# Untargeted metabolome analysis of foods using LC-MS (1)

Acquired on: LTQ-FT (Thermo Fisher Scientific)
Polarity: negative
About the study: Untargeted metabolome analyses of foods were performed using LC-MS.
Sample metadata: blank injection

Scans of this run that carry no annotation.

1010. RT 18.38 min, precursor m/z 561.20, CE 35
472.95; 59
478.19; 43
496.84; 25
514.81; 63
515.79; 29
530.70; 63
534.40; 47
543.06; 100
552.06; 13
553.31; 62

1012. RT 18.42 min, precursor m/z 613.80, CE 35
186.47; 6
523.89; 34
525.60; 19
557.98; 25
569.60; 19
576.46; 8
590.20; 25
595.72; 29
604.31; 100
605.22; 27

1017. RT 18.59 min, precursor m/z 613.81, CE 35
217.83; 22
477.82; 9
555.73; 12
567.75; 41
573.46; 34
582.63; 39
585.77; 10
590.99; 63
595.78; 100
599.54; 29

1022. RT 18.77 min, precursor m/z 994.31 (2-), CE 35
947.71; 71
962.35; 90
974.43; 100
976.52; 19
1908.38; 18
1934.71; 20
1947.60; 10
1949.43; 44
1963.09; 32
1968.97; 22

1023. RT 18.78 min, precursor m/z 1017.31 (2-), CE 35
998.22; 89
1916.63; 22
1919.65; 13
1951.88; 30
1976.98; 49
1978.12; 100
1983.63; 16
1988.06; 73

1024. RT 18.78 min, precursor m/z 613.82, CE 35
238.37; 36
270.12; 20
444.87; 13
497.40; 16
523.82; 38
529.04; 25
539.78; 22
567.78; 28
584.03; 100
590.26; 57
595.70; 36
606.01; 64

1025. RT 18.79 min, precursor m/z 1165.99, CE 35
805.74; 6
906.41; 7
1006.00; 100

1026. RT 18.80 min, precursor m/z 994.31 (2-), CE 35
848.67; 14
950.05; 46
974.74; 86
1243.72; 21
1607.26; 14
1843.41; 27
1860.62; 12
1916.73; 19
1922.23; 17
1929.40; 36
1955.68; 100
1960.21; 39
1963.70; 46
1965.20; 25
1975.13; 59
1980.67; 17

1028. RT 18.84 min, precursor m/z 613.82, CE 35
515.74; 19
567.80; 23
569.70; 11
590.15; 58
590.89; 19
596.32; 100
597.27; 41
604.95; 20
606.75; 90

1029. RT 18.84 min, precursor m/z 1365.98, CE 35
1206.10; 100

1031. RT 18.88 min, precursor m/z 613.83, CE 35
525.97; 11
568.18; 24
569.71; 25
570.69; 13
571.57; 9
595.66; 100
613.84; 7

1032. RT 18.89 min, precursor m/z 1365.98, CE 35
543.46; 81
1106.23; 56
1205.98; 100

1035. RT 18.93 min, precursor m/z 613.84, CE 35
495.92; 54
521.58; 18
523.75; 8
525.96; 10
542.71; 34
558.92; 42
565.59; 18
567.21; 14
569.89; 21
571.66; 59
575.75; 54
584.25; 29
590.57; 100
591.45; 90
596.07; 10

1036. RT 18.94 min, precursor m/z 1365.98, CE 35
1205.94; 100
1346.23; 23

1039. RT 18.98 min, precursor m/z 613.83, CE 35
538.26; 46
567.63; 28
569.78; 12
570.49; 46
576.48; 6
590.86; 100
594.06; 16
595.62; 36
598.97; 12
613.66; 33

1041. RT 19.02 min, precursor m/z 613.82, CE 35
549.66; 6
562.87; 6
568.63; 30
585.95; 7
589.51; 10
591.18; 100
592.02; 30
595.74; 4
603.37; 14
604.17; 10

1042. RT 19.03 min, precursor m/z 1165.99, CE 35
1006.16; 100
1125.34; 88

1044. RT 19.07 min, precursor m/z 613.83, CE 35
473.89; 98
474.81; 26
523.17; 47
567.49; 58
568.13; 43
581.80; 100
595.74; 88
596.88; 55
605.62; 64

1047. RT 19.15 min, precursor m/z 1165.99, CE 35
1006.07; 100
1119.41; 11
1146.84; 18

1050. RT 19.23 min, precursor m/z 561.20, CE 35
403.07; 15
426.73; 6
432.64; 7
470.90; 5
487.62; 12
496.99; 9
498.08; 13
508.07; 29
514.30; 28
514.94; 43
515.97; 10
516.66; 22
520.63; 30
527.44; 28
530.15; 17
538.04; 100
542.88; 77
543.89; 34

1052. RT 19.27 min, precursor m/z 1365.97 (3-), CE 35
1206.13; 67
1916.33; 38
1919.45; 46
1922.76; 63
1936.79; 64
1973.66; 42
1999.58; 100

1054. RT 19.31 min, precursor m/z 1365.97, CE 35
1156.42; 100

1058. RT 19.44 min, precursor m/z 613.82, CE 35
525.82; 36
551.76; 57
566.79; 36
567.64; 70
576.66; 17
582.28; 100
585.51; 74
587.73; 54
591.21; 60
594.71; 70
595.47; 16

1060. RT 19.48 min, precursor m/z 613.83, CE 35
210.05; 12
508.85; 10
535.32; 73
551.80; 100
567.31; 7
590.21; 52
590.85; 25
591.87; 13
596.36; 55

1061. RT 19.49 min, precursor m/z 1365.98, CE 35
1329.57; 100

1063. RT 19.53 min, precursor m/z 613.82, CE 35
540.34; 13
545.63; 11
549.69; 8
552.14; 39
566.92; 12
567.74; 26
575.48; 18
588.86; 18
591.00; 24
596.18; 20
605.06; 100
613.66; 13

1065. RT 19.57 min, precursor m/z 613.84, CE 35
355.32; 6
526.04; 25
567.91; 100
569.96; 58
574.28; 49
581.28; 96
583.99; 24
595.79; 20
598.68; 15
604.78; 26
613.83; 95

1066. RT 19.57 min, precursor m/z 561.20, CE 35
401.10; 19
406.81; 10
467.99; 9
473.87; 7
490.22; 13
497.97; 31
514.90; 35
516.63; 34
517.85; 11
533.60; 13
537.84; 26
538.91; 80
542.89; 100
544.81; 37
546.26; 14
550.53; 8
552.13; 15

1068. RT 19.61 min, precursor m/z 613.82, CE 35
524.06; 47
550.11; 38
550.81; 8
567.83; 43
568.99; 39
594.99; 32
595.67; 100
613.53; 40

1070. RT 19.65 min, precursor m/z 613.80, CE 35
482.08; 34
522.95; 24
551.95; 30
552.89; 55
567.92; 100
569.70; 49
589.24; 36
590.55; 77
591.75; 55
595.93; 51
604.88; 11

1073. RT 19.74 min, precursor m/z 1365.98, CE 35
1206.05; 100

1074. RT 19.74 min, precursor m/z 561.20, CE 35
501.87; 15
514.91; 27
542.73; 100
543.94; 72
552.03; 85
553.12; 49

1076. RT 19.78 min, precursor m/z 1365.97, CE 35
1366.05; 100

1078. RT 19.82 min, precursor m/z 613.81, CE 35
467.77; 9
481.77; 56
529.35; 17
551.73; 57
567.06; 15
568.07; 51
568.81; 100
570.02; 42
584.34; 16
585.32; 71
590.16; 68
595.91; 48
614.00; 65

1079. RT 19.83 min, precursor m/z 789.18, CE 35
742.40; 20
743.33; 29
760.22; 15
770.78; 100
779.63; 52

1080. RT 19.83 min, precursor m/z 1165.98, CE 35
1006.00; 100

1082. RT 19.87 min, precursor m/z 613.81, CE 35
197.89; 5
522.89; 31
525.87; 16
567.08; 7
568.16; 15
568.86; 10
577.73; 26
579.23; 6
582.65; 5
587.73; 9
590.73; 100
595.96; 8
596.59; 15
604.80; 45
608.79; 8
611.81; 17

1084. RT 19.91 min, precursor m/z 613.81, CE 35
376.67; 19
466.85; 41
492.66; 21
567.76; 100
585.39; 44
590.82; 22
594.88; 55
596.72; 97
604.01; 44
606.58; 54

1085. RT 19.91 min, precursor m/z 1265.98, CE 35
1105.90; 100

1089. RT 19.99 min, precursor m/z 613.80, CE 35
503.10; 23
523.83; 29
536.38; 38
538.74; 19
545.85; 100
567.05; 41
567.85; 39
581.50; 31
595.98; 52
602.89; 67

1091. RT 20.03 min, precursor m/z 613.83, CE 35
465.59; 60
539.39; 17
541.46; 54
552.03; 38
559.48; 83
567.74; 40
586.05; 21
613.78; 100

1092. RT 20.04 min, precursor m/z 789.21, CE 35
643.97; 12
699.98; 15
714.90; 23
717.18; 29
733.56; 100
742.70; 11
743.45; 45
745.56; 19
765.70; 51
770.47; 18
771.35; 17
774.43; 9
779.49; 14

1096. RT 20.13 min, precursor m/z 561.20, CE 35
317.12; 35
474.82; 28
477.75; 21
493.00; 100
496.73; 41
498.97; 15
499.89; 27
514.76; 95
515.92; 42
517.17; 19
538.92; 24
543.80; 23
552.61; 94
553.51; 38

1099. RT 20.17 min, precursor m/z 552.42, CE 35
440.85; 13
461.84; 30
463.27; 9
477.88; 7
490.02; 27
505.71; 90
506.80; 61
508.96; 100
522.78; 18
529.54; 70
534.15; 60
535.17; 25
543.28; 21

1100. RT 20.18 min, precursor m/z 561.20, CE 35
346.70; 58
458.87; 67
499.45; 42
503.82; 15
514.77; 59
515.85; 28
516.86; 8
517.81; 17
521.23; 47
532.32; 49
533.66; 26
535.01; 42
537.70; 100
538.86; 18
539.71; 70
542.79; 61
552.13; 11
552.84; 43
560.87; 26

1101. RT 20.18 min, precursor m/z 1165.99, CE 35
906.20; 24
1005.99; 100
1096.44; 13
1124.29; 13

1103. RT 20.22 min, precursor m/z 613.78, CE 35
344.20; 21
418.42; 19
526.05; 15
539.40; 13
545.84; 27
567.13; 34
568.08; 92
569.25; 67
575.77; 12
582.02; 25
583.27; 32
590.20; 93
595.03; 14
596.01; 100
597.19; 37
598.80; 12
604.39; 29

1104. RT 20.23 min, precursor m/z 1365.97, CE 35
1206.57; 100

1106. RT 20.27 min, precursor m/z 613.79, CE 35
272.90; 28
523.82; 90
524.54; 29
526.73; 14
567.94; 67
572.74; 17
575.38; 100
590.40; 56
595.64; 94
604.79; 16

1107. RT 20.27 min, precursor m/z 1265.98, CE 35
1006.02; 30
1106.17; 100

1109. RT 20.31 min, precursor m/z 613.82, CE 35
523.87; 12
525.84; 21
548.96; 12
556.64; 8
567.60; 100
568.34; 15
570.80; 12
572.87; 50
578.27; 35
586.69; 8
589.87; 31
591.26; 28
596.06; 39
604.82; 49
